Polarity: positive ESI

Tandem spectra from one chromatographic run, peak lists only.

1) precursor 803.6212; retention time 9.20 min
mass/charge: 89.0620; 193.0527; 204.1606; 227.1739; 239.9131; 253.8419; 309.2778; 310.2837; 311.2948; 326.9807; 605.3810; 717.9554; 746.1362; 799.5235; 800.0355; 800.5291; 800.5950; 801.0386; 801.5381; 801.6007; 802.0170; 803.6228
INTENSITY: 4; 4; 4; 4; 4; 4; 10; 6; 5; 4; 4; 5; 5; 6; 4; 5; 5; 4; 9; 49; 7; 100

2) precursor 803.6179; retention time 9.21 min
mass/charge: 117.0874; 254.1465; 268.1855; 273.1830; 291.2089; 309.2806; 336.7133; 365.7478; 374.7716; 389.2534; 412.2563; 688.5034; 799.5355; 799.6552; 800.0229; 800.5284; 800.8610; 801.0304; 801.5320; 801.6091; 801.8558; 803.6217
INTENSITY: 3; 2; 2; 3; 2; 5; 2; 2; 2; 2; 2; 2; 3; 3; 4; 7; 2; 7; 4; 26; 2; 100

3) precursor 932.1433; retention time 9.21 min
mass/charge: 133.0839; 135.1191; 206.1365; 309.2748; 363.7574; 539.3389; 619.3914; 677.4429; 762.5349; 788.5399; 847.5582; 848.0784; 851.0975; 859.5255; 906.1307; 928.1659; 928.5625; 928.6177; 929.1833; 929.6780; 930.6374; 932.1466
INTENSITY: 6; 6; 6; 6; 5; 7; 5; 5; 6; 6; 7; 8; 6; 5; 5; 5; 6; 13; 10; 17; 22; 100

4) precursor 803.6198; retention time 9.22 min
mass/charge: 83.0965; 117.0933; 118.0956; 147.1047; 155.0937; 174.1290; 215.1322; 231.1422; 307.2639; 311.2951; 331.2142; 415.2432; 443.0049; 633.4932; 799.5623; 800.0172; 800.4698; 800.5287; 801.0291; 801.6011; 802.0395; 803.6220
INTENSITY: 1; 1; 2; 1; 2; 1; 2; 1; 1; 2; 2; 1; 2; 1; 4; 3; 1; 4; 4; 25; 4; 100

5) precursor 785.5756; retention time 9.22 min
mass/charge: 85.1021; 117.0907; 157.1178; 227.1690; 233.1719; 241.2541; 299.2980; 300.2988; 309.2714; 331.2215; 357.3383; 445.2444; 732.9976; 781.5311; 782.0226; 782.5114; 782.6121; 783.0167; 783.5012; 783.5335; 784.0180; 785.5814
INTENSITY: 6; 17; 8; 7; 20; 31; 18; 14; 18; 7; 7; 8; 8; 23; 24; 39; 8; 22; 21; 20; 8; 100

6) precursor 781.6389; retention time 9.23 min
mass/charge: 113.1323; 117.0891; 183.2130; 195.1424; 227.1940; 241.2531; 263.2412; 299.2955; 309.2766; 309.3038; 335.2704; 501.2784; 535.9645; 563.3751; 702.4796; 742.0018; 777.5722; 778.1717; 779.3420; 779.5306; 779.5862; 781.6297
INTENSITY: 41; 100; 62; 26; 27; 53; 28; 61; 49; 24; 28; 28; 25; 26; 32; 30; 31; 27; 24; 43; 87; 31

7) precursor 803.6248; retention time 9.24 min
mass/charge: 118.0884; 163.1506; 186.1195; 264.1810; 283.2604; 307.2596; 311.2964; 323.2635; 325.2199; 325.2774; 467.9848; 523.3264; 715.9638; 746.4782; 799.5323; 799.5977; 799.6934; 800.5509; 801.0410; 801.5989; 802.0514; 803.6226
INTENSITY: 2; 2; 2; 2; 2; 3; 2; 2; 2; 2; 2; 2; 2; 2; 4; 2; 2; 4; 5; 18; 4; 100

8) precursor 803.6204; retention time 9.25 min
mass/charge: 83.0482; 217.1066; 227.8105; 234.1914; 307.2600; 309.2812; 325.2778; 362.2614; 382.2548; 545.3635; 631.4699; 799.5438; 799.6180; 800.4695; 800.5467; 800.6594; 801.0485; 801.5318; 801.6034; 801.8810; 802.0428; 803.6206
INTENSITY: 2; 2; 2; 2; 5; 7; 3; 2; 4; 2; 2; 2; 5; 2; 4; 4; 3; 9; 12; 3; 3; 100

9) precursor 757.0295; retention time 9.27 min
mass/charge: 87.0467; 123.0940; 139.0788; 161.1213; 171.1423; 309.2839; 321.1808; 325.2767; 411.3611; 704.7748; 718.5704; 724.5024; 747.4933; 753.5183; 753.5745; 754.0503; 754.4871; 754.5280; 754.5728; 754.7918; 755.4968; 757.0245
INTENSITY: 10; 8; 9; 8; 9; 10; 10; 10; 14; 9; 9; 10; 9; 17; 22; 16; 12; 22; 21; 13; 11; 100

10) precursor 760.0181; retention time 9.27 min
mass/charge: 85.1017; 117.0862; 147.0813; 195.1222; 265.1331; 307.2697; 323.2573; 331.2569; 412.3708; 429.2835; 451.3411; 595.4527; 599.4364; 658.9261; 743.8431; 756.5243; 757.0329; 757.5227; 757.6031; 758.0413; 758.3448; 760.0074
INTENSITY: 8; 8; 8; 7; 6; 8; 6; 6; 8; 8; 7; 7; 7; 8; 7; 78; 100; 47; 28; 15; 7; 34

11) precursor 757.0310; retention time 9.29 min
mass/charge: 129.0946; 133.0854; 174.1763; 197.0787; 214.1555; 299.3116; 309.2725; 401.2146; 469.2002; 543.3895; 657.4097; 703.0223; 736.6071; 753.5243; 753.5842; 754.0462; 754.4824; 754.5814; 754.8399; 755.0545; 755.5200; 757.0302
INTENSITY: 5; 6; 5; 7; 7; 5; 23; 6; 5; 5; 5; 5; 6; 17; 21; 9; 10; 16; 6; 6; 12; 100

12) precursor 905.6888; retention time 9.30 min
mass/charge: 83.0841; 185.1186; 205.1421; 273.1842; 291.7252; 309.2802; 326.2788; 371.2139; 545.2521; 702.5034; 851.8743; 901.6143; 901.7410; 902.1632; 902.5543; 902.6271; 902.8971; 903.4828; 903.5614; 903.6741; 904.0053; 905.6954
INTENSITY: 13; 11; 9; 8; 7; 16; 12; 8; 8; 9; 8; 12; 9; 8; 10; 7; 8; 9; 8; 32; 9; 100

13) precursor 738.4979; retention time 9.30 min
mass/charge: 113.1291; 115.1079; 175.1353; 217.0997; 238.1231; 284.2241; 307.2580; 311.2935; 312.2843; 320.7442; 416.2488; 438.7963; 719.0250; 735.1315; 735.4869; 735.7723; 735.9853; 736.0795; 736.5073; 736.5965; 736.7260; 738.4902
INTENSITY: 29; 18; 31; 16; 15; 18; 22; 22; 20; 19; 15; 18; 17; 26; 18; 16; 27; 16; 34; 17; 21; 100

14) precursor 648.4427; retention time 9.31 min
mass/charge: 99.0823; 137.0495; 137.1532; 174.0746; 209.0711; 229.1545; 249.1869; 295.6823; 331.3091; 335.1906; 445.2691; 447.2993; 456.5555; 461.1958; 517.0063; 536.3116; 569.1788; 587.4012; 614.4207; 645.4537; 646.4763; 648.4442
INTENSITY: 17; 11; 11; 11; 11; 13; 12; 17; 11; 11; 11; 11; 13; 12; 11; 11; 13; 11; 16; 58; 21; 100

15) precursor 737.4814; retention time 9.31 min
mass/charge: 117.0890; 173.1583; 175.1244; 204.1550; 217.1052; 219.1744; 233.1726; 287.1732; 291.2097; 311.2894; 313.3055; 314.3114; 325.2721; 489.1604; 679.3789; 717.9898; 734.0193; 734.4602; 734.5302; 735.0235; 735.4738; 737.4908
INTENSITY: 23; 31; 15; 9; 10; 12; 16; 9; 12; 15; 10; 11; 12; 12; 10; 11; 11; 9; 11; 10; 28; 100

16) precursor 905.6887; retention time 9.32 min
mass/charge: 152.0578; 283.2615; 287.1360; 377.0400; 389.2757; 432.1044; 670.8771; 738.0028; 785.4965; 807.5495; 819.0986; 820.4149; 851.9358; 862.3339; 883.3110; 901.6221; 902.1027; 902.7111; 903.5961; 903.6661; 903.8814; 905.6952
INTENSITY: 4; 5; 4; 3; 5; 4; 3; 6; 3; 3; 4; 3; 4; 5; 4; 5; 5; 4; 4; 15; 3; 100

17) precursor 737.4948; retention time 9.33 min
mass/charge: 113.1256; 115.1125; 117.0933; 133.0869; 146.1109; 175.1402; 231.1920; 256.1379; 283.2654; 307.2661; 309.2779; 311.2940; 341.2859; 485.2922; 680.3602; 714.4003; 734.0010; 734.5314; 735.3666; 735.5140; 735.5923; 737.4887
INTENSITY: 19; 24; 23; 16; 20; 24; 21; 17; 16; 17; 37; 33; 43; 27; 17; 16; 26; 35; 17; 52; 28; 100

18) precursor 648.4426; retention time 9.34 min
mass/charge: 117.0908; 166.1272; 196.1484; 202.0139; 233.1779; 264.2721; 301.2064; 309.2764; 311.1414; 347.1742; 488.3248; 521.3469; 609.4368; 632.3177; 644.9611; 645.4520; 645.5094; 646.4077; 646.4426; 646.7890; 646.9260; 648.4407
INTENSITY: 14; 12; 6; 6; 9; 6; 8; 7; 6; 7; 7; 6; 7; 7; 11; 19; 7; 8; 10; 10; 9; 100

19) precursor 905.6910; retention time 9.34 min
mass/charge: 101.0912; 146.9705; 195.0949; 263.2444; 309.2811; 311.2948; 375.2537; 559.3371; 716.4693; 766.5287; 767.9071; 836.0736; 852.8990; 884.5176; 901.6702; 902.0645; 902.1097; 902.5225; 903.6266; 903.6752; 903.7407; 905.6878
INTENSITY: 4; 4; 4; 4; 10; 4; 4; 4; 4; 4; 4; 5; 4; 4; 5; 5; 6; 4; 8; 10; 6; 100

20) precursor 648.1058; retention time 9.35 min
mass/charge: 87.0459; 117.0888; 175.1281; 185.1151; 186.1224; 189.0000; 233.1743; 247.1537; 251.1126; 273.1859; 279.1516; 283.2614; 438.2918; 532.3596; 563.3585; 621.4011; 644.4518; 645.4258; 645.4913; 645.5353; 646.4407; 648.1057
INTENSITY: 5; 7; 4; 3; 4; 3; 5; 3; 3; 5; 3; 4; 3; 4; 3; 3; 5; 4; 5; 7; 7; 100

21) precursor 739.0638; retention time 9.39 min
mass/charge: 120.0827; 146.9328; 197.0582; 285.0001; 311.2956; 312.2938; 329.2247; 395.3718; 485.2857; 608.3901; 623.4227; 650.5495; 735.4897; 735.5279; 735.5733; 736.0633; 736.3313; 736.4648; 736.5009; 736.5727; 737.0870; 737.4920
INTENSITY: 13; 13; 14; 19; 14; 22; 16; 14; 12; 12; 12; 17; 31; 45; 19; 18; 17; 12; 19; 19; 16; 100

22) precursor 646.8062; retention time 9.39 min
mass/charge: 108.0873; 146.1087; 166.1261; 173.0775; 175.1322; 186.1241; 226.0829; 247.8302; 283.1060; 305.8698; 331.2259; 362.2274; 380.2465; 389.2485; 447.2803; 566.6808; 635.5532; 643.1545; 643.4103; 643.9460; 644.4355; 645.3020
INTENSITY: 73; 76; 44; 59; 100; 49; 51; 51; 44; 53; 53; 47; 86; 92; 54; 46; 47; 47; 75; 93; 78; 44

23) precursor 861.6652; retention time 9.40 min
mass/charge: 117.0895; 182.8984; 249.1408; 259.1584; 292.1499; 331.2119; 575.2704; 679.4747; 694.9684; 733.4541; 751.4119; 759.4674; 785.8526; 802.5747; 827.0640; 857.7079; 858.6329; 858.9141; 859.5671; 859.6440; 860.0950; 861.6614
INTENSITY: 8; 5; 4; 3; 4; 4; 4; 4; 5; 4; 3; 3; 5; 4; 4; 4; 4; 4; 7; 23; 7; 100

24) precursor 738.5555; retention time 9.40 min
mass/charge: 175.9648; 176.1349; 273.1792; 283.2671; 290.0986; 303.2587; 307.2607; 311.2971; 387.2612; 417.2626; 437.3168; 455.2120; 480.3232; 558.7897; 660.7930; 735.0649; 735.5008; 735.5778; 736.0762; 736.4783; 736.5882; 738.5563
INTENSITY: 11; 9; 8; 12; 8; 8; 10; 23; 9; 8; 10; 9; 9; 8; 9; 9; 14; 13; 23; 10; 14; 100

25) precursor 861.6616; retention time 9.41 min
mass/charge: 211.0909; 221.1295; 261.2254; 283.2634; 295.8700; 475.2734; 570.2862; 571.4105; 697.4940; 774.9633; 781.0208; 784.0071; 803.6279; 857.5437; 857.6312; 858.0223; 858.5692; 858.6172; 859.0935; 859.5667; 859.6434; 861.6651
INTENSITY: 3; 4; 3; 5; 3; 3; 3; 3; 3; 3; 3; 3; 5; 5; 3; 4; 9; 5; 4; 6; 27; 100

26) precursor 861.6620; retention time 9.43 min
mass/charge: 87.0457; 115.0729; 152.1037; 174.0981; 179.1068; 233.1744; 237.1456; 265.2529; 373.2939; 525.3751; 763.6909; 781.4743; 803.5463; 818.7919; 832.3536; 848.5037; 857.6659; 858.6190; 859.5563; 859.6517; 860.0649; 861.6650
INTENSITY: 3; 3; 3; 3; 3; 3; 3; 3; 3; 3; 3; 3; 3; 3; 3; 3; 3; 7; 4; 16; 4; 100

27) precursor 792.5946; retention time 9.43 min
mass/charge: 117.0914; 157.1037; 157.1252; 163.1100; 174.1346; 271.1522; 311.2914; 355.9843; 381.2518; 506.3558; 641.4481; 739.4696; 762.5547; 789.5063; 789.5560; 789.5906; 790.0449; 790.5205; 790.5800; 791.0087; 791.0864; 792.6016
INTENSITY: 10; 10; 14; 9; 10; 15; 15; 11; 10; 10; 10; 9; 13; 13; 17; 15; 10; 16; 65; 13; 39; 100

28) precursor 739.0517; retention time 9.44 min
mass/charge: 99.0797; 117.0854; 181.0841; 242.9717; 263.1792; 335.2106; 356.0820; 411.3583; 416.2950; 483.2108; 588.3941; 615.3560; 657.9169; 700.4678; 735.5543; 736.0651; 736.5132; 736.5801; 736.9993; 737.4592; 737.5126; 739.0567
INTENSITY: 9; 6; 8; 8; 7; 7; 7; 12; 6; 6; 9; 7; 7; 7; 11; 7; 7; 13; 7; 7; 13; 100

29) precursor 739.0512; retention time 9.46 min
mass/charge: 149.0563; 175.1319; 228.2293; 309.2768; 355.2672; 364.2818; 395.3685; 411.3642; 412.3591; 487.3107; 487.3753; 728.5319; 735.5294; 735.5766; 735.9713; 736.4479; 736.4832; 736.5661; 736.9784; 737.3788; 737.4939; 739.0566
INTENSITY: 7; 13; 8; 8; 7; 7; 13; 8; 11; 7; 7; 6; 10; 11; 10; 7; 7; 16; 10; 8; 26; 100

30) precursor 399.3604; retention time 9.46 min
mass/charge: 83.0879; 98.0628; 121.0985; 124.0878; 125.0924; 131.0844; 133.1014; 137.0618; 149.1315; 177.1287; 180.1131; 204.9765; 208.0714; 209.1534; 217.1985; 228.9622; 261.1366; 285.9619; 397.1854; 397.2220; 397.3066; 399.3616
INTENSITY: 26; 20; 44; 23; 19; 26; 27; 19; 27; 33; 20; 36; 20; 19; 22; 23; 21; 28; 45; 35; 56; 100

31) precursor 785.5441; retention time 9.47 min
mass/charge: 81.0219; 96.0897; 159.1392; 233.1747; 259.1734; 330.2599; 356.9233; 453.7840; 511.3792; 641.4346; 699.4545; 716.4900; 738.7081; 739.7586; 777.5377; 782.0223; 782.5161; 783.0721; 783.5388; 783.5948; 784.0298; 785.5505
INTENSITY: 7; 7; 6; 8; 7; 7; 8; 7; 7; 10; 7; 7; 7; 7; 7; 14; 12; 14; 14; 27; 12; 100

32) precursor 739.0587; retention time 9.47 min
mass/charge: 108.0851; 245.1525; 249.1469; 293.1547; 311.2928; 411.3656; 413.3613; 445.2776; 459.2392; 459.2964; 569.3735; 681.7805; 692.4249; 730.2328; 735.4987; 735.5579; 736.0810; 736.4658; 736.5412; 736.6927; 737.4967; 739.0562
INTENSITY: 6; 6; 6; 6; 11; 6; 8; 10; 7; 6; 8; 7; 7; 7; 11; 8; 12; 7; 19; 7; 28; 100

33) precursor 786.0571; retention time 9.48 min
mass/charge: 149.1342; 173.0795; 186.1204; 217.1047; 233.1735; 309.2823; 367.3666; 527.3394; 542.4102; 623.4590; 702.4573; 777.5439; 782.0286; 782.5391; 783.0421; 783.0790; 783.4865; 783.5366; 783.5850; 784.0213; 784.5350; 786.0574
INTENSITY: 8; 15; 11; 14; 8; 11; 8; 8; 8; 16; 11; 8; 12; 21; 12; 13; 13; 22; 52; 11; 32; 100

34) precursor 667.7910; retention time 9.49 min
mass/charge: 81.0699; 117.0912; 173.0691; 243.1459; 243.2021; 244.1722; 273.1819; 300.1716; 327.1519; 331.2038; 364.2856; 402.1933; 597.4358; 640.1573; 664.4753; 665.4433; 665.4994; 665.5382; 665.9557; 666.1103; 666.1972; 667.7907
INTENSITY: 19; 36; 18; 19; 20; 20; 34; 20; 24; 23; 18; 18; 22; 25; 26; 26; 30; 32; 24; 26; 43; 100

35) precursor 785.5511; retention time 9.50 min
mass/charge: 120.0926; 129.0926; 162.0999; 186.1254; 197.1003; 297.9600; 302.2243; 395.3696; 438.2879; 453.7267; 735.6147; 758.3539; 777.0629; 781.6027; 782.0334; 782.5474; 782.6016; 783.0383; 783.4490; 783.5194; 783.5978; 785.5443
INTENSITY: 7; 7; 6; 13; 7; 6; 6; 6; 6; 6; 7; 7; 6; 10; 11; 6; 6; 10; 7; 13; 17; 100

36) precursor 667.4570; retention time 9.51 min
mass/charge: 115.0752; 117.0911; 121.1031; 151.0244; 206.1385; 214.1421; 244.1861; 279.1605; 300.0988; 411.3556; 427.2232; 545.2717; 619.4001; 632.4512; 656.4207; 664.4424; 664.5062; 664.9680; 665.4013; 665.5652; 665.7944; 667.4521
INTENSITY: 11; 11; 8; 7; 7; 8; 9; 7; 7; 10; 8; 7; 10; 7; 7; 9; 11; 8; 13; 12; 10; 100

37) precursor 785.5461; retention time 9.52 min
mass/charge: 115.1066; 119.0873; 179.1549; 199.1153; 201.1638; 215.8228; 223.0930; 227.8092; 272.1953; 307.2552; 308.2601; 529.3950; 612.9384; 731.4839; 781.5093; 782.0413; 782.4644; 782.6049; 783.0162; 783.5522; 783.5913; 785.5446
INTENSITY: 4; 5; 4; 4; 6; 5; 4; 5; 7; 8; 4; 5; 6; 4; 5; 8; 8; 7; 7; 17; 10; 100

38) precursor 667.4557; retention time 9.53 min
mass/charge: 175.1313; 175.1551; 177.1202; 204.1466; 237.1230; 273.2025; 305.8714; 324.8816; 363.9190; 376.7505; 421.9297; 487.3731; 497.2559; 540.4062; 609.4050; 663.3455; 664.2877; 665.2472; 665.4473; 665.4926; 665.5717; 667.4570
INTENSITY: 8; 9; 7; 6; 6; 8; 5; 7; 9; 6; 6; 6; 6; 7; 5; 7; 6; 9; 15; 12; 8; 100

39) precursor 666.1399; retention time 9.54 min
mass/charge: 109.0967; 115.0782; 117.0921; 159.0367; 187.0952; 248.1622; 255.1546; 302.2032; 329.0884; 367.7389; 385.2106; 422.2966; 426.2895; 463.2528; 607.3911; 643.4781; 660.8626; 663.4651; 663.5466; 664.4248; 664.4641; 664.5212
INTENSITY: 33; 37; 57; 51; 50; 50; 40; 43; 51; 46; 40; 47; 35; 51; 68; 46; 40; 100; 37; 57; 92; 36

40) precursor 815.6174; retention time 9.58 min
mass/charge: 101.0074; 166.1288; 219.1005; 255.2377; 309.2800; 378.7989; 530.7689; 545.3533; 583.3909; 728.4739; 772.9489; 792.9698; 800.2943; 811.5175; 811.5681; 811.8774; 812.0478; 812.5636; 813.0288; 813.6269; 814.0145; 815.6229
INTENSITY: 7; 8; 6; 6; 9; 7; 7; 8; 6; 7; 6; 7; 6; 9; 22; 6; 9; 11; 6; 10; 11; 100

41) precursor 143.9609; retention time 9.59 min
mass/charge: 103.0971; 114.9545; 121.9372; 121.9648; 121.9942; 123.9628; 131.9611; 132.9646
INTENSITY: 5; 3; 4; 100; 5; 4; 52; 5

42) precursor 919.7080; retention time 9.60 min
mass/charge: 166.1264; 232.0609; 235.1286; 266.9359; 321.9355; 407.2005; 495.3246; 665.8759; 677.9671; 714.4863; 737.4255; 789.9368; 790.0026; 810.5463; 834.5753; 915.6102; 916.6298; 916.6852; 917.1451; 917.6807; 918.0637; 919.7034
INTENSITY: 4; 5; 6; 5; 5; 5; 4; 5; 5; 4; 5; 4; 9; 5; 6; 22; 10; 9; 5; 17; 8; 100

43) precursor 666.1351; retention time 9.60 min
mass/charge: 89.0592; 169.0930; 214.1329; 222.1521; 298.8825; 306.2048; 331.2375; 372.2359; 380.2417; 384.1306; 385.1596; 429.2833; 439.2020; 493.8509; 495.2708; 496.2633; 503.3214; 660.4014; 663.3988; 663.4567; 663.5191; 664.5255
INTENSITY: 32; 27; 31; 40; 29; 35; 33; 38; 31; 28; 28; 34; 43; 35; 29; 27; 33; 34; 38; 100; 55; 55

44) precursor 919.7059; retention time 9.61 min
mass/charge: 235.1264; 301.1508; 309.2748; 373.0732; 380.7413; 402.9290; 622.3956; 649.4612; 677.9890; 684.3884; 789.9681; 810.0482; 838.5546; 839.0471; 863.1992; 884.5468; 915.6100; 916.6264; 916.7033; 917.1318; 917.6784; 919.7107
INTENSITY: 6; 6; 6; 4; 5; 4; 5; 5; 7; 5; 5; 6; 8; 7; 5; 4; 12; 5; 5; 7; 10; 100

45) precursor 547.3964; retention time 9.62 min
mass/charge: 113.1332; 156.0750; 190.0942; 193.0139; 194.0179; 196.1312; 305.1373; 306.1393; 307.1442; 311.2924; 323.1485; 436.2609; 470.3583; 472.3829; 489.7272; 514.2077; 530.4670; 544.4008; 544.9135; 545.3257; 545.3991; 545.5430
INTENSITY: 4; 4; 4; 23; 4; 5; 100; 26; 9; 5; 14; 6; 5; 4; 5; 5; 4; 7; 8; 4; 15; 5

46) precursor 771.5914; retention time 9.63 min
mass/charge: 137.0629; 175.1466; 195.8069; 242.0982; 435.9581; 487.2811; 605.3952; 683.4265; 728.9755; 738.6304; 746.0004; 753.5919; 755.0074; 768.5363; 768.6218; 768.8510; 769.5513; 769.6171; 769.7262; 769.9646; 770.0576; 771.5994
INTENSITY: 7; 8; 9; 9; 8; 7; 9; 9; 7; 7; 10; 7; 7; 29; 9; 7; 20; 14; 19; 12; 10; 100

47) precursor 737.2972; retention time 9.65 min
mass/charge: 81.0307; 99.0819; 151.0728; 157.1061; 264.8517; 283.3434; 311.3185; 312.2635; 320.2779; 323.0795; 326.2808; 466.3084; 569.3865; 570.4001; 573.0107; 686.1324; 698.1965; 716.0269; 728.0663; 732.6424; 733.7271; 735.4496
INTENSITY: 26; 15; 23; 18; 17; 23; 15; 17; 16; 16; 17; 16; 100; 25; 16; 16; 17; 18; 22; 17; 16; 33

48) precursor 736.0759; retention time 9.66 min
mass/charge: 81.0318; 117.0917; 239.2444; 253.2880; 283.2473; 311.2910; 428.3579; 569.3693; 570.3784; 571.3815; 652.7609; 709.9614; 722.7116; 732.5847; 733.3618; 733.4878; 733.5558; 733.9959; 734.1551; 734.4994; 734.5628; 736.0786
INTENSITY: 43; 39; 29; 29; 29; 38; 25; 87; 48; 28; 45; 30; 28; 39; 28; 87; 38; 53; 26; 30; 33; 100

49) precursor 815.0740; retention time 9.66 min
mass/charge: 101.0977; 253.8368; 309.2797; 317.8933; 330.7488; 415.9457; 612.4160; 627.3919; 641.4186; 728.4891; 777.5685; 779.5313; 783.5320; 791.6844; 793.0880; 811.0496; 811.5641; 811.6392; 812.0507; 812.3232; 813.5081; 815.0678
INTENSITY: 14; 27; 17; 20; 20; 20; 32; 16; 16; 22; 23; 15; 27; 19; 16; 25; 78; 19; 33; 18; 26; 100

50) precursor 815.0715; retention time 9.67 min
mass/charge: 116.0765; 137.1292; 161.0181; 175.1321; 232.1353; 243.1800; 283.2752; 571.3339; 603.4006; 668.4167; 669.4294; 785.0526; 811.3051; 811.5146; 811.5689; 812.0433; 812.0884; 812.5021; 813.0447; 813.1461; 813.5529; 815.0705
INTENSITY: 11; 9; 10; 7; 9; 11; 10; 7; 8; 8; 10; 8; 14; 14; 25; 11; 18; 10; 11; 9; 29; 100

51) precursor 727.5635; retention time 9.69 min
mass/charge: 81.0301; 83.8828; 85.1022; 117.0921; 251.1200; 253.2871; 341.2828; 369.3744; 370.7989; 428.3423; 428.4010; 467.3727; 569.4547; 685.4319; 724.2501; 724.5652; 724.9955; 725.4612; 725.4963; 725.5759; 725.9988; 727.5709
INTENSITY: 22; 13; 15; 24; 13; 13; 10; 16; 13; 18; 14; 14; 11; 12; 14; 14; 18; 13; 19; 11; 14; 100

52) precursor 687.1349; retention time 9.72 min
mass/charge: 197.0091; 244.0847; 247.1571; 403.2455; 532.0309; 563.3966; 642.1087; 681.9000; 683.4814; 683.5534; 683.9851; 684.1025; 684.4890; 684.5544; 684.9677; 685.1181; 685.1768; 685.3532; 685.4213; 685.4743; 685.5578; 687.1302
INTENSITY: 8; 8; 9; 12; 8; 10; 9; 8; 15; 20; 15; 9; 27; 12; 38; 13; 9; 14; 14; 19; 16; 100

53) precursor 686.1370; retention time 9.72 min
mass/charge: 81.0299; 167.1170; 185.1308; 186.0815; 195.1066; 211.0934; 390.2463; 409.2553; 445.8517; 516.0034; 675.3088; 678.5278; 680.5726; 682.9476; 683.4034; 683.4854; 683.5477; 683.9351; 683.9857; 684.4732; 684.5371; 686.1274
INTENSITY: 17; 19; 19; 13; 14; 13; 13; 24; 14; 14; 15; 22; 14; 19; 19; 82; 49; 13; 94; 77; 42; 100

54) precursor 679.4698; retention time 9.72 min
mass/charge: 117.0918; 186.1248; 227.8108; 244.1655; 247.1624; 247.8303; 248.1609; 250.1587; 265.1629; 283.2700; 305.8809; 331.7275; 545.3765; 612.8723; 612.9122; 656.4141; 676.7796; 677.0062; 677.1215; 677.4548; 677.4926; 677.7834
INTENSITY: 21; 25; 20; 17; 20; 11; 13; 12; 13; 23; 15; 13; 13; 12; 11; 12; 100; 14; 94; 68; 27; 42

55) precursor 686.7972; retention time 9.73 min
mass/charge: 97.0674; 99.0819; 117.0928; 190.8962; 197.1182; 215.1472; 233.1727; 329.1909; 389.7912; 403.2489; 493.9987; 496.8286; 683.3151; 683.4888; 683.5579; 683.7798; 683.9772; 684.4766; 684.8358; 684.9861; 685.1217; 686.7984
INTENSITY: 7; 6; 6; 6; 5; 16; 6; 6; 6; 6; 5; 6; 7; 18; 12; 7; 23; 25; 7; 12; 5; 100

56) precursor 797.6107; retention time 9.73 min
mass/charge: 184.9859; 199.1248; 284.1258; 311.1414; 435.2711; 455.2448; 533.0571; 716.4758; 739.8365; 789.2816; 793.5720; 793.6663; 794.0311; 794.5381; 794.5793; 795.0197; 795.4962; 795.5826; 795.6104; 795.8364; 796.0412; 797.6107
INTENSITY: 9; 8; 9; 10; 9; 10; 8; 13; 10; 10; 9; 11; 9; 10; 9; 33; 12; 23; 21; 10; 10; 100

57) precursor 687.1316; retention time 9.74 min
mass/charge: 117.0876; 157.1347; 186.1229; 215.1454; 233.1642; 305.8742; 311.2986; 330.2376; 441.2323; 642.4290; 660.9828; 683.4872; 683.5359; 683.9852; 684.4764; 684.5455; 684.6042; 684.9642; 685.1465; 685.4726; 685.5585; 687.1340
INTENSITY: 4; 5; 3; 6; 4; 4; 8; 4; 4; 4; 4; 14; 7; 12; 17; 17; 4; 11; 6; 19; 7; 100

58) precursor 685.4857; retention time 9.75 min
mass/charge: 81.0313; 137.9604; 186.1277; 233.1730; 241.0933; 267.1761; 284.2750; 305.2041; 309.2737; 311.2948; 312.1916; 383.2633; 511.9333; 512.6730; 619.3599; 630.7652; 638.6921; 670.9573; 681.5529; 682.4470; 683.4877; 683.5438
INTENSITY: 25; 15; 18; 14; 17; 29; 17; 16; 14; 15; 16; 14; 14; 14; 14; 15; 15; 15; 14; 18; 54; 100

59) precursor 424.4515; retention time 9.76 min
mass/charge: 109.1018; 122.0689; 123.0443; 138.0720; 143.0096; 162.1058; 179.1098; 181.1871; 198.9946; 200.2030; 210.9903; 227.1014; 236.9709; 240.1597; 254.1108; 263.1281; 333.1476; 379.0052; 383.0016; 385.1535; 422.4260; 424.4514
INTENSITY: 4; 3; 6; 5; 4; 3; 4; 4; 3; 6; 3; 5; 3; 3; 3; 4; 3; 4; 4; 4; 5; 100

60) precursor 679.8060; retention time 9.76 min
mass/charge: 115.0767; 117.0883; 158.0013; 166.1285; 228.8140; 243.1669; 247.8264; 302.2021; 331.2064; 379.2429; 408.2534; 431.0833; 448.2982; 505.4135; 561.3568; 676.4448; 676.7869; 677.1259; 677.2291; 677.4672; 677.7890; 678.1310
INTENSITY: 15; 15; 12; 10; 11; 10; 11; 12; 20; 12; 16; 10; 12; 11; 10; 13; 57; 100; 13; 47; 34; 23
